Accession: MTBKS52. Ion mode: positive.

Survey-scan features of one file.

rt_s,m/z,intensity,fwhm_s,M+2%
264,771.192,5.4e1,3,-
265,1381.347,6.5e1,3,-
265,625.746,8.0e1,3,-
265,623.103,2.1e1,3,-
266,1271.291,6.5e1,4,-
266,801.167,4.2e1,4,-
266,1464.256,3.6e1,4,-
266,1926.381,3.1e1,2,-
266,841.096,3.0e1,4,-
266,819.169,6.6e1,5,-
266,680.088,4.9e1,4,-
267,820.188,3.1e1,3,-
267,559.040,2.6e1,5,-
268,804.744,1.6e1,4,-
269,111.979,1.7e1,5,-
269,611.144,7.1e1,11,-
270,736.732,8.0e1,3,-
270,536.208,6.2e1,4,-
270,130.963,4.6e1,12,-
270,612.157,2.5e1,6,-
271,593.134,4.7e1,5,-
272,577.144,6.0e1,8,-
272,682.123,5.8e1,3,-
272,597.157,5.0e1,4,-
272,715.115,7.4e1,4,-
272,332.211,4.7e1,3,-
273,111.015,3.5e1,22,-
273,157.997,1.6e1,6,-
274,593.167,6.6e1,3,-
274,423.112,4.0e1,4,-
274,141.954,3.4e1,7,-
274,496.205,6.3e1,2,-
274,480.205,4.3e1,4,-
274,128.946,3.5e1,6,-
277,461.753,8.2e1,3,-
277,302.199,3.9e1,2,-
277,186.948,2.2e1,5,-
277,363.131,6.6e1,4,-
278,370.233,8.2e1,3,-
278,163.128,6.4e1,4,-
278,437.972,3.6e1,3,-
279,141.958,2.7e1,3,-
279,554.198,3.3e1,3,-
279,913.152,2.4e1,3,-
279,404.140,1.8e1,5,-
279,607.147,1.5e1,4,-
280,577.145,7.9e1,5,-
280,137.059,6.3e1,4,-
280,596.152,6.1e1,11,-
280,539.207,6.0e1,5,-
280,670.140,5.8e1,4,-
280,626.178,4.7e1,3,-
280,342.126,5.8e1,5,-
281,545.192,6.1e1,4,-
281,303.039,6.0e1,3,-
281,423.116,3.7e1,6,-
282,313.128,4.9e1,4,-
282,540.228,6.5e1,4,-
282,130.960,3.7e1,5,-
282,394.179,1.4e1,5,-
283,485.088,2.3e1,3,-
284,287.048,3.4e1,3,-
284,736.374,2.3e1,5,-
286,141.957,3.2e1,6,-
286,186.949,3.2e1,11,-
286,141.954,3.0e1,5,-
286,177.049,1.8e1,4,-
286,698.711,1.4e1,3,-
287,756.303,2.9e1,3,-
287,478.101,2.3e1,4,-
287,128.949,4.4e1,16,-
288,565.141,1.8e1,5,-
288,130.965,4.2e1,11,-
288,607.159,1.7e1,5,-
288,473.156,1.4e1,3,-
289,393.202,2.1e1,4,-
289,207.061,7.3e1,4,-
289,113.961,5.1e1,22,-
290,374.997,4.5e1,3,-
290,463.104,3.7e1,3,-
290,758.327,3.0e1,3,-
290,503.185,2.1e1,2,-
290,165.050,3.7e1,3,-
291,855.123,6.1e1,3,-
291,1627.319,1.6e1,4,-
291,854.115,5.4e1,3,-
291,165.054,3.9e1,4,-
292,763.173,7.6e1,5,-
292,1572.373,6.6e1,3,-
292,177.050,6.4e1,5,-
292,624.267,4.8e1,10,-
292,1625.299,3.7e1,4,-
292,833.171,2.3e1,3,-
292,1593.363,1.7e1,2,-
292,1512.386,6.4e1,2,-
292,1596.309,3.6e1,5,-
292,1544.403,2.5e1,4,-
292,810.160,2.2e1,5,-
292,1514.387,1.6e1,3,-
293,1594.308,6.9e1,6,-
293,1564.309,5.1e1,5,56
293,776.191,4.5e1,6,-
293,798.144,4.5e1,3,-
293,813.158,3.0e1,4,-
293,1595.284,7.6e1,4,-
294,413.053,4.1e1,4,-
294,785.170,3.8e1,5,-
294,770.179,6.4e1,4,-
294,947.276,2.4e1,3,-
295,596.155,3.0e1,4,-
295,348.075,3.8e1,5,-
296,641.161,2.8e1,3,-
296,111.979,1.6e1,7,-
296,463.112,7.4e1,3,-
296,366.194,3.0e1,3,-
296,247.128,1.9e1,3,-
297,141.953,2.9e1,7,-
297,607.148,2.5e1,5,-
297,405.100,1.9e1,3,-
297,817.235,1.4e1,2,-
298,579.152,8.2e1,4,-
298,495.114,2.8e1,5,-
299,355.113,5.1e1,5,-
299,401.147,3.4e1,3,-
299,273.163,2.6e1,5,-
299,509.125,2.0e1,4,-
299,393.204,1.5e1,6,-
299,182.183,5.2e1,5,-
300,693.151,3.8e1,4,-
300,186.953,3.3e1,5,-
300,725.076,1.8e1,4,-
300,700.171,6.3e1,3,-
301,741.172,5.4e1,4,-
301,112.014,1.5e1,12,-
301,510.211,7.8e1,3,-
301,438.096,7.0e1,3,-
301,515.175,6.8e1,3,-
301,531.145,2.5e1,3,-
302,569.303,5.2e1,4,-
302,649.227,4.9e1,6,-
302,701.160,4.4e1,5,-
302,209.149,5.2e1,3,-
303,494.101,1.6e1,4,-
304,589.174,6.7e1,3,-
304,596.268,3.7e1,5,-
305,130.964,5.1e1,13,-
305,111.984,1.6e1,6,-
306,113.960,4.8e1,11,-
306,539.260,1.5e1,3,-
307,552.241,5.8e1,4,-
307,596.150,3.8e1,3,-
307,378.239,1.5e1,4,-
308,130.961,4.7e1,8,-
308,839.016,1.5e1,3,-
308,128.951,5.1e1,3,-
308,112.010,2.0e1,9,-
309,393.191,4.8e1,4,-
309,788.182,4.5e1,4,-
309,191.135,3.2e1,3,-
309,133.097,2.4e1,3,-
310,594.248,5.8e1,4,-
310,186.952,3.3e1,7,-
310,656.168,1.9e1,3,-
311,655.173,5.4e1,4,-
311,588.305,2.4e1,3,-
312,433.101,7.9e1,4,-
312,157.995,1.7e1,5,-
313,595.136,3.0e1,4,-
314,357.121,5.3e1,3,-
314,463.111,4.5e1,3,-
314,394.190,1.8e1,3,-
314,559.141,1.5e1,3,-
314,112.953,1.4e1,3,-
314,801.226,6.6e1,3,-
314,393.180,6.2e1,3,-
314,191.137,4.7e1,5,-
314,743.214,4.6e1,4,-
314,105.031,3.0e1,3,-
315,796.288,4.3e1,3,-
315,565.114,1.5e1,3,-
315,401.149,5.4e1,4,-
315,550.228,2.5e1,6,-
315,867.245,2.4e1,2,-
316,130.964,4.2e1,4,-
317,428.197,2.0e1,3,-
317,524.243,1.4e1,6,-
318,592.043,5.7e1,5,-
318,1241.339,3.8e1,3,-
318,515.100,2.9e1,4,-
318,1007.214,7.2e1,4,-
318,1530.264,6.7e1,3,-
318,1351.267,2.7e1,4,-
318,1534.265,2.0e1,3,-
318,787.190,1.7e1,4,-
319,757.174,7.2e1,4,-
319,592.032,6.2e1,7,-
319,1009.196,3.7e1,5,-
319,523.227,3.5e1,4,-
319,983.225,3.1e1,4,-
319,766.275,2.5e1,3,-
319,525.110,5.2e1,6,-
319,495.427,4.4e1,3,-
319,589.068,2.7e1,4,-
320,956.229,4.8e1,3,-
320,565.142,2.6e1,6,-
320,999.217,5.4e1,3,-
321,351.062,5.0e1,4,-
321,948.103,2.1e1,3,-
321,112.954,1.6e1,4,-
322,195.132,7.4e1,3,-
322,465.220,1.8e1,3,-
322,177.125,1.6e1,3,-
322,137.090,3.3e1,5,-
322,266.050,2.2e1,3,-
323,655.185,1.8e1,4,-
324,141.957,3.2e1,14,-
324,521.208,2.8e1,5,-
325,347.063,2.9e1,4,-
325,112.013,2.0e1,4,-
325,523.126,1.5e1,2,-
325,520.218,8.0e1,8,-
326,186.950,4.2e1,5,-
326,114.966,1.6e1,15,-
326,775.196,2.1e1,3,-
326,169.976,1.7e1,22,-
327,149.019,1.8e1,4,-
328,720.194,7.3e1,3,-
329,641.183,2.7e1,4,-
329,509.133,4.7e1,4,-
329,115.964,1.5e1,5,-
330,625.170,2.1e1,4,-
330,157.997,1.5e1,3,-
330,110.015,1.4e1,11,-
331,141.952,3.4e1,8,-
331,401.143,2.5e1,3,-
331,496.142,1.5e1,6,-
332,714.186,6.7e1,3,-
332,671.174,7.7e1,3,-
332,711.166,6.7e1,5,-
332,491.112,6.1e1,5,-
332,743.109,1.8e1,4,-
332,588.068,1.7e1,5,-
333,715.175,5.1e1,3,-
333,186.953,4.2e1,26,-
333,130.963,6.2e1,18,-
334,835.233,7.4e1,4,-
335,595.275,7.4e1,4,-
335,112.012,2.2e1,9,-
335,433.229,6.8e1,3,-
335,635.273,4.0e1,4,-
336,431.163,2.2e1,4,-
337,401.146,3.6e1,3,-
338,681.167,2.3e1,4,-
338,741.200,4.2e1,4,-
338,509.119,2.1e1,2,-
339,599.286,7.2e1,2,-
340,772.224,4.1e1,3,-
340,551.123,3.5e1,4,-
340,766.254,2.2e1,4,-
340,177.048,1.6e1,4,-
340,209.080,1.6e1,3,-
340,115.961,1.7e1,25,-
341,113.961,5.6e1,26,-
341,111.980,1.8e1,28,-
342,589.141,2.9e1,4,-
342,141.954,2.8e1,4,-
342,110.014,1.5e1,5,-
342,711.174,6.7e1,4,-
342,741.186,5.1e1,3,-
342,637.145,1.6e1,3,-
343,158.004,1.5e1,4,-
344,493.123,6.2e1,7,-
346,461.188,2.9e1,4,-
347,128.948,5.4e1,32,-
347,330.065,3.5e1,3,-
348,169.975,1.7e1,5,-
349,581.141,2.4e1,3,-
349,110.011,1.7e1,4,-
351,210.018,2.0e1,3,-
351,1049.627,1.9e1,4,-
351,741.205,1.8e1,3,-
351,110.015,1.5e1,4,-
353,113.961,6.2e1,36,-
354,121.025,2.7e1,5,-
355,831.213,6.2e1,3,-
355,139.034,5.7e1,3,-
355,237.948,4.9e1,5,-
355,329.975,4.7e1,3,-
356,689.179,6.6e1,5,-
356,1027.299,2.0e1,5,-
357,717.198,3.4e1,5,-
357,703.234,2.9e1,4,-
357,1464.925,2.8e1,5,-
358,797.246,2.1e1,3,-
359,186.950,4.1e1,7,-
361,159.958,1.6e1,8,-
361,112.012,2.9e1,39,-
362,631.148,6.9e1,5,-
362,186.954,4.2e1,4,-
362,111.981,1.9e1,11,-
363,599.111,3.7e1,3,-
363,433.229,1.8e1,4,-
364,353.079,3.9e1,5,-
364,479.120,1.6e1,3,-
365,827.247,5.9e1,4,-
365,169.970,1.8e1,5,-
366,761.174,2.5e1,5,-
366,186.952,3.9e1,4,-
366,527.142,3.0e1,6,-
367,130.962,6.7e1,50,-
367,711.177,3.2e1,3,-
368,509.136,1.7e1,4,-
368,110.017,1.6e1,4,-
368,111.978,2.0e1,6,-
369,829.238,3.9e1,4,-
369,157.991,1.6e1,5,-
369,113.958,5.1e1,3,-
370,112.954,1.4e1,6,-
371,186.950,4.6e1,3,-
371,115.960,1.4e1,4,-
372,110.013,2.2e1,10,-
372,111.980,1.9e1,4,-
373,157.999,1.5e1,4,-
374,342.302,4.6e1,5,-
374,141.953,3.8e1,5,-
374,442.257,2.8e1,3,-
374,643.147,2.9e1,4,-
374,112.956,1.5e1,4,-
375,316.149,2.6e1,5,-
375,115.070,1.8e1,4,-
377,509.129,3.2e1,3,-
377,115.959,1.6e1,7,-
377,331.072,3.9e1,3,-
379,431.126,6.7e1,3,-
379,161.128,5.4e1,3,-
379,197.147,3.6e1,5,-
379,847.207,2.2e1,4,-
380,481.306,7.2e1,4,-
380,301.245,5.1e1,5,-
380,481.296,6.7e1,4,-
380,613.139,3.3e1,3,-
380,100.505,1.6e1,14,-
382,478.140,4.8e1,5,-
382,110.015,2.0e1,9,-
383,157.998,1.6e1,8,-
384,186.951,4.0e1,10,-
384,255.204,5.5e1,4,-
384,145.927,1.8e1,7,-
384,115.961,1.6e1,3,-
385,281.219,4.2e1,4,-
385,111.979,1.9e1,7,-
385,169.972,1.6e1,10,-
387,195.132,2.7e1,4,-
388,141.957,3.7e1,10,-
388,166.082,2.2e1,3,-
389,405.109,3.2e1,5,-
389,111.982,2.0e1,3,-
390,113.961,5.3e1,24,-
390,139.979,1.5e1,5,-
392,115.962,1.7e1,5,-
392,100.507,1.6e1,7,-
393,779.209,3.4e1,4,-
393,699.184,2.1e1,3,-
394,110.012,2.2e1,13,-
395,130.964,6.4e1,9,-
397,801.265,3.6e1,5,-
397,764.388,2.9e1,4,-
397,549.285,7.4e1,5,-
397,769.339,2.9e1,6,-
398,315.226,6.9e1,5,-
398,513.287,2.8e1,3,-
398,141.951,2.6e1,2,-
398,159.956,1.4e1,10,-
399,115.959,1.6e1,7,-
400,186.951,4.8e1,9,-
400,156.965,1.6e1,5,-
401,141.956,4.0e1,3,-
401,169.976,1.7e1,3,-
401,113.958,5.2e1,3,-
401,301.250,1.7e1,3,-
402,112.012,3.2e1,21,-
402,100.507,1.4e1,7,-
404,139.987,1.6e1,2,-
405,141.952,3.6e1,10,-
405,112.953,1.8e1,7,-
405,110.017,1.8e1,6,-
406,822.217,1.5e1,2,-
407,675.206,1.5e1,5,-
408,285.160,3.4e1,3,-
408,925.243,1.7e1,4,-
410,110.013,1.9e1,5,-
414,112.012,3.2e1,41,-
414,271.191,1.5e1,5,-
414,158.000,1.5e1,6,-
415,111.980,2.5e1,10,-
416,130.965,5.3e1,3,-
416,1461.672,2.1e1,5,-
416,415.149,2.6e1,4,-
417,186.951,5.6e1,14,-
417,117.954,1.4e1,3,-
